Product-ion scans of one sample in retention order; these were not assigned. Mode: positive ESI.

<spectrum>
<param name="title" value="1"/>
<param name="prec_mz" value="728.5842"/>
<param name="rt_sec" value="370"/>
<MZ>717.587 728.573 680.501 184.073 556.506</MZ>
<relInt>1.00 0.28 0.26 0.21 0.13</relInt>
</spectrum>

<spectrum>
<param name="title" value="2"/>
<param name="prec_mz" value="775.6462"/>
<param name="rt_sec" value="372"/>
<MZ>717.590 184.073 775.643</MZ>
<relInt>1.00 0.21 0.18</relInt>
</spectrum>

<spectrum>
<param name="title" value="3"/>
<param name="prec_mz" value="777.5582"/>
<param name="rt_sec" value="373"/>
<MZ>719.597 718.597 184.073 777.564 739.572 185.076</MZ>
<relInt>1.00 0.14 0.13 0.09 0.04 0.04</relInt>
</spectrum>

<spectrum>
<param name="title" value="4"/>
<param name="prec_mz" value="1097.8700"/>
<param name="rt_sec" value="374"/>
<MZ>739.570 1097.859 680.500 740.573 556.507</MZ>
<relInt>1.00 0.81 0.14 0.05 0.04</relInt>
</spectrum>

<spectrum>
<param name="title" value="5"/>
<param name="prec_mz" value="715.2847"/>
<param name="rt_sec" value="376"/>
<MZ>445.203 184.075 437.203 420.316 437.180 59.060</MZ>
<relInt>1.00 0.25 0.23 0.15 0.08 0.07</relInt>
</spectrum>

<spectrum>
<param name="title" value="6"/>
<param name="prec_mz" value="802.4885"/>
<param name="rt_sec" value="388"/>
<MZ>802.495 715.460 532.236 445.204</MZ>
<relInt>1.00 0.45 0.21 0.15</relInt>
</spectrum>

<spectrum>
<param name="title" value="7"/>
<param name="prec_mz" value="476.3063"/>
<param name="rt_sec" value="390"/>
<MZ>476.310 459.273 86.073 88.113 416.016 86.102 313.276 441.324 133.095 177.116 149.027 171.111 163.070 129.055 89.062 150.030 149.020 133.082</MZ>
<relInt>1.00 0.34 0.19 0.07 0.05 0.04 0.04 0.04 0.03 0.03 0.03 0.03 0.02 0.02 0.02 0.01 0.01 0.01</relInt>
</spectrum>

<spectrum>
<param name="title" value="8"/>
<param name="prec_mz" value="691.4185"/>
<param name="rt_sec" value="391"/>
<MZ>413.266 691.418 301.141</MZ>
<relInt>1.00 0.36 0.31</relInt>
</spectrum>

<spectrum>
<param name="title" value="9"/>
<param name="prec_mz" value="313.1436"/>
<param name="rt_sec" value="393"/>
<MZ>149.021 91.055 313.148 205.086 239.073 295.215</MZ>
<relInt>1.00 0.68 0.48 0.33 0.12 0.10</relInt>
</spectrum>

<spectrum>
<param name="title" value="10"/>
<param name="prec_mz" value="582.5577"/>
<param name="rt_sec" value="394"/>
<MZ>582.554 547.449 59.062 491.394 253.101 506.455 304.154 303.154 191.107 302.144 88.112 211.092</MZ>
<relInt>1.00 0.19 0.12 0.08 0.08 0.07 0.07 0.05 0.04 0.04 0.03 0.02</relInt>
</spectrum>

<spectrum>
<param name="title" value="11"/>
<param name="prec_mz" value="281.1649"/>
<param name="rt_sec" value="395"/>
<MZ>151.028 150.026 149.023 281.165 207.091 206.088 205.084 123.034 121.028</MZ>
<relInt>1.00 0.81 0.55 0.25 0.20 0.08 0.03 0.03 0.03</relInt>
</spectrum>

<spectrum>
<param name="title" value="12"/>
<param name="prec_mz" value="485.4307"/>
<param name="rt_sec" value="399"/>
<MZ>485.435 59.062 71.062 380.950 301.138 450.350 425.307 353.219 295.185 407.268</MZ>
<relInt>1.00 0.31 0.03 0.03 0.03 0.03 0.02 0.02 0.02 0.01</relInt>
</spectrum>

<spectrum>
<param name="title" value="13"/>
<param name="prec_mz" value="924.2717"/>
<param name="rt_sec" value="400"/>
<MZ>924.272 371.102 355.071 429.090 445.121 889.234 341.018 281.051 519.138 503.109 266.999 297.083 223.064 651.147 221.085 415.039 577.125 873.204</MZ>
<relInt>1.00 0.28 0.25 0.23 0.18 0.18 0.08 0.06 0.04 0.04 0.02 0.02 0.02 0.02 0.01 0.01 0.01 0.01</relInt>
</spectrum>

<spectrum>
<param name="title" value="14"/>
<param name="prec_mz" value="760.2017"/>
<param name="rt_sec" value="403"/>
<MZ>760.203 371.102 355.070 429.089 445.122 281.051 223.064 266.999 341.016 184.072 297.082 207.031</MZ>
<relInt>1.00 0.44 0.34 0.09 0.08 0.07 0.05 0.05 0.04 0.03 0.02 0.01</relInt>
</spectrum>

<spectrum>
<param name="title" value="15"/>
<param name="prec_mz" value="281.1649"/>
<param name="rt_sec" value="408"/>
<MZ>151.028 150.026 149.023 281.166 207.092 206.091 121.030 205.088</MZ>
<relInt>1.00 0.81 0.50 0.29 0.19 0.08 0.04 0.04</relInt>
</spectrum>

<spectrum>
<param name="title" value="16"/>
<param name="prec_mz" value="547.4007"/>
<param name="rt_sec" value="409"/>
<MZ>305.141 435.276 193.006 269.205 459.200 323.137 193.015 530.366 435.245</MZ>
<relInt>1.00 0.24 0.10 0.06 0.05 0.05 0.04 0.03 0.03</relInt>
</spectrum>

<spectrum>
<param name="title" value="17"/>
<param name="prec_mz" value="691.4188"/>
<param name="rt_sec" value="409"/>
<MZ>413.268 691.422 301.142</MZ>
<relInt>1.00 0.34 0.31</relInt>
</spectrum>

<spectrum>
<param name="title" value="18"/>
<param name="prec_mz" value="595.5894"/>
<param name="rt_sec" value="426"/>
<MZ>595.589 578.543 264.271 577.518 577.545 317.115 59.062 535.515 281.244 537.527 263.235 313.272 516.515 265.263 578.436 517.513 534.528 282.278 265.287</MZ>
<relInt>1.00 0.26 0.17 0.13 0.13 0.12 0.09 0.06 0.06 0.05 0.05 0.05 0.04 0.03 0.02 0.02 0.02 0.02 0.02</relInt>
</spectrum>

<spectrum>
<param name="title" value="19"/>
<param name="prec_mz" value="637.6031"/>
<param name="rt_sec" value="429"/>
<MZ>86.073 59.062</MZ>
<relInt>1.00 0.04</relInt>
</spectrum>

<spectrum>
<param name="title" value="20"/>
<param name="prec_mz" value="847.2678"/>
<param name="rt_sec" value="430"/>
<MZ>762.608 847.275 184.072 571.496 574.512 784.592</MZ>
<relInt>1.00 0.99 0.11 0.11 0.05 0.04</relInt>
</spectrum>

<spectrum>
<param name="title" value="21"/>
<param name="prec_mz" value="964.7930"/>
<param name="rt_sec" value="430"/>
<MZ>574.518 964.799 413.269</MZ>
<relInt>1.00 0.60 0.19</relInt>
</spectrum>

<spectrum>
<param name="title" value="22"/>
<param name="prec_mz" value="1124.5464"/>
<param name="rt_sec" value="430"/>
<MZ>784.588 574.512 785.579 849.046 1124.540 786.594 1094.317 1094.831 763.602 184.070 785.618 784.541 574.535 573.451</MZ>
<relInt>1.00 0.76 0.62 0.36 0.28 0.13 0.10 0.10 0.07 0.06 0.04 0.04 0.04 0.04</relInt>
</spectrum>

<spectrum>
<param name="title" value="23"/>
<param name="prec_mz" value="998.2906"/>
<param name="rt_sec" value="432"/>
<MZ>998.293 371.103 355.069 963.251 429.090 445.121 503.110 281.052 341.019 519.142 266.999 297.083 223.064 415.037 221.084 741.197 725.169</MZ>
<relInt>1.00 0.17 0.16 0.12 0.12 0.12 0.06 0.04 0.04 0.02 0.01 0.01 0.01 0.01 0.01 0.01 0.01</relInt>
</spectrum>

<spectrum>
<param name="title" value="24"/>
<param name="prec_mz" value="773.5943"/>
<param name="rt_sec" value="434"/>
<MZ>762.601 773.593 725.513 184.073 601.520 579.536</MZ>
<relInt>1.00 0.20 0.13 0.11 0.06 0.05</relInt>
</spectrum>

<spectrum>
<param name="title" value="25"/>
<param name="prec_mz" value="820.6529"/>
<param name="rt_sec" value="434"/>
<MZ>762.603 820.657 184.073</MZ>
<relInt>1.00 0.20 0.10</relInt>
</spectrum>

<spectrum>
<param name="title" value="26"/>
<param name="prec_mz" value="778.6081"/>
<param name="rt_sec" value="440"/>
<MZ>778.610 579.532 720.555 743.621</MZ>
<relInt>1.00 0.44 0.26 0.01</relInt>
</spectrum>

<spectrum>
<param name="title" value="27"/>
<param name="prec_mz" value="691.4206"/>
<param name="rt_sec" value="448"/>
<MZ>413.268 691.423 301.142</MZ>
<relInt>1.00 0.38 0.31</relInt>
</spectrum>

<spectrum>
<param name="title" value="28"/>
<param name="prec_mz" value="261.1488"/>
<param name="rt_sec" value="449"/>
<MZ>98.977 99.979 160.038 201.063 244.155 139.996 141.011 158.995 159.998 54.987 201.026 200.062 110.102</MZ>
<relInt>1.00 0.45 0.22 0.22 0.21 0.19 0.18 0.16 0.13 0.09 0.07 0.07 0.05</relInt>
</spectrum>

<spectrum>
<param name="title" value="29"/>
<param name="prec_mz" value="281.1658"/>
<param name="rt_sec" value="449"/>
<MZ>151.028 150.026 149.023 281.165 207.091 206.089 205.085 121.029</MZ>
<relInt>1.00 0.82 0.55 0.26 0.22 0.06 0.04 0.04</relInt>
</spectrum>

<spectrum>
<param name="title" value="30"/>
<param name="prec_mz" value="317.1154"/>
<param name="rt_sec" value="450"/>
<MZ>317.115 256.965 128.954 98.978 300.254 256.151 198.111 143.078 257.266 59.062 57.071 88.107 124.122 102.129</MZ>
<relInt>1.00 0.16 0.03 0.02 0.02 0.02 0.01 0.01 0.01 0.01 0.01 0.01 0.01 0.01</relInt>
</spectrum>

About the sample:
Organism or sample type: Homo sapiens
This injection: method: reversed-phase LC-MS positive mode QTOF; material: lipid standards; run type: standard
Title: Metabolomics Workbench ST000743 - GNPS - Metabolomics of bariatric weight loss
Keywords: Metabolomics Workbench, ST000743, MS analysis
